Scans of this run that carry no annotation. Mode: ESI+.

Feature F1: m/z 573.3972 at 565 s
(383.3581,999)
(158.9606,644)
(384.3728,644)
(255.1919,504)
(571.6856,476)
(189.1575,425)
(403.0879,364)
(385.3527,336)
(573.4028,336)
(211.0655,318)
(315.2907,308)
(358.8001,308)
(395.3839,308)
(344.9604,303)
(248.8596,266)
(571.1306,266)
(187.1497,261)
(509.0012,261)

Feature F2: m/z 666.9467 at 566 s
(664.5643,999)
(159.1223,959)
(660.9669,855)
(659.9814,815)
(225.1851,767)
(664.4605,767)
(314.0017,720)
(179.1622,664)
(312.2715,664)
(461.2493,656)
(203.1793,639)
(393.2010,639)
(567.3453,631)
(610.5120,623)
(362.9346,568)
(501.0076,568)
(604.4056,568)
(302.8249,560)

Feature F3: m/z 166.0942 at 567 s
(166.0960,999)
(123.0903,211)
(148.0840,190)
(108.0601,177)
(124.0884,124)

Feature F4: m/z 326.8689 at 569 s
(158.9627,999)
(159.9646,596)
(90.9756,543)
(215.9023,451)
(269.1330,403)
(208.9787,360)
(269.0981,130)

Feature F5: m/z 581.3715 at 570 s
(149.1352,999)
(527.4418,882)
(579.5722,823)
(426.2763,705)
(362.9230,686)
(413.2154,686)
(327.1917,656)
(579.3795,656)
(257.2277,646)
(158.9602,568)
(478.2910,539)
(121.0981,529)
(490.8188,519)
(507.2794,519)
(342.2266,490)
(564.0088,490)
(578.5917,490)
(385.2050,470)

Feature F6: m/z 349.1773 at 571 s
(331.0252,999)
(329.1438,840)
(97.0992,795)
(214.1277,795)
(282.8331,784)
(347.3369,772)
(345.9229,693)

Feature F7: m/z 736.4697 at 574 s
(734.0054,999)
(397.3826,778)
(734.5081,541)
(648.9181,356)
(164.9180,350)
(670.4315,345)
(670.9363,270)
(692.4467,256)
(135.1180,197)
(722.9114,180)
(682.4273,179)
(287.1331,176)
(81.0398,157)
(341.3259,152)
(146.8355,148)
(466.8686,146)
(193.1996,144)
(309.2762,143)

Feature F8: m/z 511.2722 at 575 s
(142.9374,999)
(160.9463,182)
(175.0296,54)
(485.5945,51)
(226.9560,42)

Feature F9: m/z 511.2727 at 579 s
(142.9371,999)
(160.9471,128)
(254.2422,46)

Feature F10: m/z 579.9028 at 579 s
(397.3805,999)
(164.9206,809)
(398.3857,221)
(412.9414,169)
(210.9258,137)
(257.2242,114)
(331.2077,106)
(138.1310,98)
(142.9386,97)
(90.9800,95)
(158.9704,90)
(161.1255,87)
(203.1901,87)
(247.2438,81)
(135.1173,75)
(425.2713,74)
(209.9118,72)
(99.1210,70)

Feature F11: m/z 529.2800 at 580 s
(142.9370,999)
(511.2810,451)
(190.8987,404)
(512.2878,385)
(191.9047,251)
(158.9103,227)
(296.8587,214)
(529.2821,187)
(160.9468,185)
(521.9833,166)
(193.0001,155)
(253.2493,152)
(331.7690,137)
(148.9331,128)
(459.1355,128)
(82.9450,125)
(513.2899,125)
(390.9555,113)

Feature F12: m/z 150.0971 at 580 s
(109.0738,999)
(117.9574,846)
(116.9699,666)

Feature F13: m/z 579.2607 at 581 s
(164.9179,999)
(397.3763,403)
(210.9242,389)
(579.2656,249)
(147.1156,236)
(511.2787,195)
(286.2587,159)
(166.9225,157)
(398.3853,157)
(408.9376,153)
(101.0690,147)
(318.2112,141)
(190.9026,140)
(142.9389,126)
(161.1280,125)
(165.1624,123)
(262.9142,123)
(576.3881,117)

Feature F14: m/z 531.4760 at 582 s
(142.9366,999)
(511.2889,541)
(226.9499,424)
(158.9620,391)
(529.2953,262)
(144.9275,197)
(362.8279,184)
(255.9458,167)
(201.0665,164)
(515.2801,159)
(513.2734,145)
(512.2704,130)
(521.7582,130)
(362.9280,125)
(473.3433,125)
(529.3983,125)
(470.3521,122)
(80.9449,120)

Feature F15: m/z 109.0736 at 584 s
(109.0749,999)
(109.0931,154)
(108.0819,99)

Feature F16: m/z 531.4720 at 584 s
(142.9366,999)
(511.2863,250)
(512.2812,219)
(226.9523,188)
(158.9560,149)
(512.3909,120)
(364.9446,119)
(465.0263,112)
(292.9694,107)
(158.0161,106)
(228.9561,103)
(529.3369,103)
(529.2917,100)
(463.0186,89)
(395.0139,86)
(300.8912,75)
(346.2369,75)
(513.2786,71)

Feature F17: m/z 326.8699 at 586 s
(158.9619,999)
(90.9758,319)
(176.9716,137)
(191.9096,109)
(269.0434,85)
(311.1691,83)
(205.1185,81)
(159.0220,78)
(191.0036,77)
(242.8521,76)
(190.0378,73)
(123.0407,72)
(325.1332,69)
(287.9558,54)
(284.9038,45)

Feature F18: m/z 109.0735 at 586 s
(109.0775,999)
(108.0830,210)
(108.5869,41)
(108.7060,29)

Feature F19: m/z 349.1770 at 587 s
(349.1806,999)
(164.0818,105)
(347.1944,100)
(222.9729,95)
(104.9882,88)
(107.9670,87)
(347.2311,80)
(281.1706,68)
(80.9468,59)
(85.9466,56)
(321.1271,56)

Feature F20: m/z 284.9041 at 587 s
(216.9233,999)
(283.2815,557)
(90.9769,346)
(235.1004,330)
(135.0880,287)
(149.1306,287)
(281.8969,239)
(261.8902,231)
(279.9024,231)
(233.8922,195)
(80.9615,44)

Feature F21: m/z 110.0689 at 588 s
(109.0746,999)
(110.0979,472)
(110.0733,318)
(110.0597,197)

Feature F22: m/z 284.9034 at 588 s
(216.9269,999)
(90.9732,462)
(224.1975,297)
(266.1581,297)
(126.1287,272)
(147.0513,254)
(163.0878,236)
(203.1510,236)
(283.1133,230)
(241.2425,226)
(224.8985,222)
(262.0078,212)
(220.1230,191)
(281.1693,95)
(261.8914,53)

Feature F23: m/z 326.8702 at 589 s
(90.9764,999)
(158.9631,994)
(190.8990,179)
(159.9643,178)
(193.1430,99)
(311.1714,96)
(325.1144,96)
(162.9044,92)
(260.1080,91)
(325.2325,88)
(241.1378,84)
(326.8728,84)
(267.1291,75)
(325.2680,72)
(91.1129,71)
(230.0948,64)

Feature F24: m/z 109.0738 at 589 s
(109.0752,999)

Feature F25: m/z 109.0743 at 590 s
(109.0763,999)
(99.5129,160)

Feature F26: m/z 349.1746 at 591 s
(240.9851,999)
(209.0606,888)
(220.9854,860)
(312.9581,777)
(304.9866,758)
(347.1581,666)
(307.9548,647)
(303.8340,388)
(212.9798,370)
(110.0220,166)

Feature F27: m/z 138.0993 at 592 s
(138.1018,999)
(137.1066,332)
(137.0904,328)
(137.0720,203)

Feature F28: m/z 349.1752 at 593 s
(162.9572,999)
(218.9158,928)
(279.9951,737)
(280.0836,714)
(347.1601,488)
(307.1772,226)

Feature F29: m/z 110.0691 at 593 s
(110.0699,999)
(108.5187,202)
(90.5060,155)
(97.0098,118)

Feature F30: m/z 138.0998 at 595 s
(138.1023,999)
(110.0901,208)
(120.0644,208)
(80.9462,141)

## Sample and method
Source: Homo sapiens
Mass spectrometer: maXis
Clinical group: healthy
Method: C18 reverse phase, ESI positive, maXis
Extract: ethanol-water 1:1
Material: facial skin swab
Dataset: Shiseido skin samples
